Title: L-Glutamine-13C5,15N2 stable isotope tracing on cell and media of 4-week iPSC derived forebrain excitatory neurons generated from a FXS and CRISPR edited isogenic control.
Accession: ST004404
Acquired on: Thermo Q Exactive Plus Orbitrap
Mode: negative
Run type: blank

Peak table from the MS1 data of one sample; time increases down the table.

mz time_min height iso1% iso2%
116.063 6.44 1.0e5 - -
167.057 6.44 8.3e4 - -
235.075 6.44 7.8e4 - -
307.113 6.44 7.6e4 - -
276.109 6.44 7.3e4 - -
94.040 6.44 7.2e4 - -
81.044 6.47 6.0e5 - -
82.040 6.47 5.3e5 - -
99.019 6.47 4.0e5 - -
95.024 6.47 3.9e5 - -
111.055 6.47 2.6e5 - -
111.019 6.47 2.5e5 - -
97.039 6.47 2.4e5 - -
139.050 6.47 2.2e5 - -
113.034 6.47 1.5e5 - -
140.045 6.47 1.3e5 - -
110.043 6.47 1.2e5 - -
115.014 6.47 1.2e5 - -
104.024 6.47 9.8e4 - -
98.035 6.47 9.6e4 - -
100.003 6.47 9.1e4 - -
137.071 6.47 7.5e4 - -
72.992 6.47 7.4e4 - -
142.981 6.47 7.1e4 - -
84.044 6.47 6.8e4 - -
80.964 6.49 4.7e5 - -
194.939 6.49 8.9e4 - -
238.128 6.51 8.7e4 - -
105.018 6.54 4.1e5 - -
171.138 6.54 2.1e5 - -
132.867 6.54 1.1e5 - -
291.157 6.56 4.5e5 12 1
131.034 6.59 4.5e5 - -
192.087 6.59 2.5e5 - -
132.029 6.59 2.1e5 - -
274.070 6.59 1.7e5 16 -
79.956 6.59 1.2e5 - -
80.964 6.61 4.3e5 - -
132.065 6.61 1.3e5 - -
466.103 6.63 1.9e5 27 -
227.108 6.63 9.3e4 - -
253.091 6.66 2.8e5 - -
294.099 6.66 1.6e5 - -
119.072 6.66 1.5e5 - -
707.230 6.66 8.3e4 - -
477.126 6.66 6.4e4 18 -
685.247 6.68 3.8e5 36 -
563.229 6.68 1.9e5 27 7
378.096 6.68 1.9e5 19 35
208.993 6.68 1.9e5 - -
282.099 6.68 1.9e5 16 -
335.100 6.68 1.6e5 - -
472.230 6.68 1.3e5 25 -
203.051 6.68 1.2e5 - -
168.033 6.68 7.6e4 - -
304.981 6.68 6.3e4 - -
405.116 6.69 5.5e5 17 4
403.172 6.69 4.3e5 16 3
324.109 6.69 9.3e4 14 -
264.088 6.69 7.6e4 - -
561.150 6.69 7.5e4 23 -
406.903 6.69 7.0e4 - -
342.098 6.69 6.3e4 - -
226.039 6.71 1.6e5 - -
79.956 6.71 1.6e5 - -
224.094 6.71 1.1e5 - -
150.055 6.71 9.1e4 - -
109.028 6.71 8.9e4 - -
748.232 6.71 8.0e4 - -
524.071 6.71 7.7e4 31 -
162.055 6.71 6.1e4 - -
212.056 6.71 6.1e4 - -
262.039 6.71 6.2e4 - -
119.049 6.73 3.0e5 - -
339.200 6.73 1.3e5 - -
432.009 6.73 1.1e5 - -
152.001 6.73 1.1e5 - -
123.044 6.73 9.8e4 - -
135.970 6.73 9.2e4 - -
329.030 6.73 9.0e4 - -
336.899 6.73 9.0e4 31 -
135.011 6.73 8.9e4 - -
286.971 6.73 8.9e4 - -
185.111 6.73 8.5e4 - -
103.998 6.73 8.0e4 - -
136.990 6.73 7.0e4 - -
399.097 6.73 4.8e5 19 -
391.155 6.73 4.6e5 17 5
389.143 6.73 1.0e5 21 -
163.039 6.75 5.0e5 11 -
186.086 6.75 4.4e5 - -
232.924 6.75 2.8e5 - -
586.180 6.75 2.8e5 27 6
405.104 6.75 2.7e5 22 -
265.148 6.75 1.7e5 - -
265.044 6.75 1.6e5 - -
297.153 6.75 1.5e5 - -
181.063 6.75 1.4e5 - -
160.061 6.75 1.4e5 - -
239.140 6.75 1.3e5 - -
360.130 6.75 1.3e5 - -
361.142 6.75 1.2e5 - -
522.183 6.75 1.2e5 41 -
564.184 6.75 1.1e5 40 18
107.049 6.75 9.0e4 - -
594.211 6.75 8.1e4 30 -
440.178 6.75 8.1e4 19 -
139.006 6.75 7.9e4 - -
413.999 6.75 7.8e4 19 -
362.018 6.75 6.1e4 - -
421.079 6.76 8.6e4 - -
423.158 6.76 6.2e4 16 -
106.980 6.78 5.3e5 - -
170.996 6.78 4.2e5 - -
169.097 6.78 2.1e5 - -
154.061 6.78 1.3e5 - -
292.141 6.78 1.3e5 - -
180.050 6.78 8.7e4 - -
218.022 6.78 8.2e4 - -
440.148 6.78 5.5e5 18 -
328.046 6.78 3.5e5 - -
491.186 6.78 2.0e5 - -
492.204 6.78 1.5e5 - -
489.034 6.78 1.4e5 23 -
579.208 6.78 1.1e5 - -
235.076 6.78 1.0e5 - -
448.180 6.78 9.6e4 - -
322.069 6.78 9.3e4 8 -
434.161 6.78 7.1e4 - -
194.083 6.80 4.2e5 - -
79.956 6.80 1.4e5 - -
111.008 6.80 6.3e4 - -
456.143 6.81 2.7e5 18 -
659.199 6.81 7.5e4 28 -
242.041 6.83 1.5e5 6 -
214.072 6.85 2.3e5 - -
93.008 6.85 8.0e4 - -
596.214 6.85 1.5e5 - -
312.110 6.85 9.0e4 - -
259.074 6.87 1.1e5 - -
127.003 6.87 6.2e4 - -
497.173 6.88 2.0e5 - -
602.201 6.88 6.9e4 - -
567.159 6.90 9.0e4 23 -
202.087 6.95 5.3e5 11 -
280.119 6.95 2.3e5 13 -
516.085 6.95 1.4e5 27 -
165.055 6.95 1.0e5 - -
184.076 6.95 6.2e4 - -
466.103 6.95 3.6e5 18 -
190.071 6.97 6.1e5 - -
160.076 6.97 5.4e5 11 -
707.230 6.97 2.1e5 31 -
158.060 6.97 1.4e5 - -
190.087 6.97 1.2e5 - -
146.045 6.97 1.1e5 - -
553.208 6.97 9.9e4 - -
176.071 6.97 9.6e4 - -
693.233 6.97 7.5e4 26 -
364.102 6.99 4.9e5 16 -
131.034 6.99 3.1e5 - -
478.157 6.99 2.5e5 27 -
134.060 6.99 1.7e5 - -
108.019 6.99 1.5e5 - -
120.065 6.99 1.2e5 - -
597.233 6.99 9.8e4 30 -
386.084 6.99 9.2e4 - -
139.014 6.99 7.4e4 - -
326.063 6.99 6.6e4 - -
146.060 6.99 5.9e4 - -
530.169 7.00 1.1e5 26 -
186.078 7.02 1.7e5 - -
93.008 7.02 1.0e5 - -
244.059 7.02 1.0e5 9 -
160.051 7.02 9.8e4 - -
146.035 7.02 9.5e4 - -
96.055 7.02 7.3e4 - -
123.019 7.02 7.2e4 - -
164.082 7.02 7.0e4 - -
138.030 7.02 5.9e4 - -
503.225 7.02 1.1e5 23 -
152.072 7.04 3.8e5 - -
118.050 7.04 1.8e5 - -
172.062 7.04 1.2e5 - -
116.024 7.04 8.8e4 - -
216.089 7.04 7.2e4 - -
164.045 7.04 6.9e4 - -
150.030 7.04 6.9e4 - -
236.077 7.07 1.7e5 - -
222.098 7.07 1.1e5 - -
134.071 7.07 8.4e4 - -
283.030 7.07 8.2e4 - -
152.046 7.07 7.5e4 - -
183.067 7.07 7.3e4 - -
201.077 7.07 7.2e4 - -
119.060 7.07 5.8e4 - -
296.102 7.07 4.1e5 7 -
367.105 7.07 1.6e5 15 -
361.007 7.07 1.0e5 10 6
107.043 7.09 1.6e5 - -
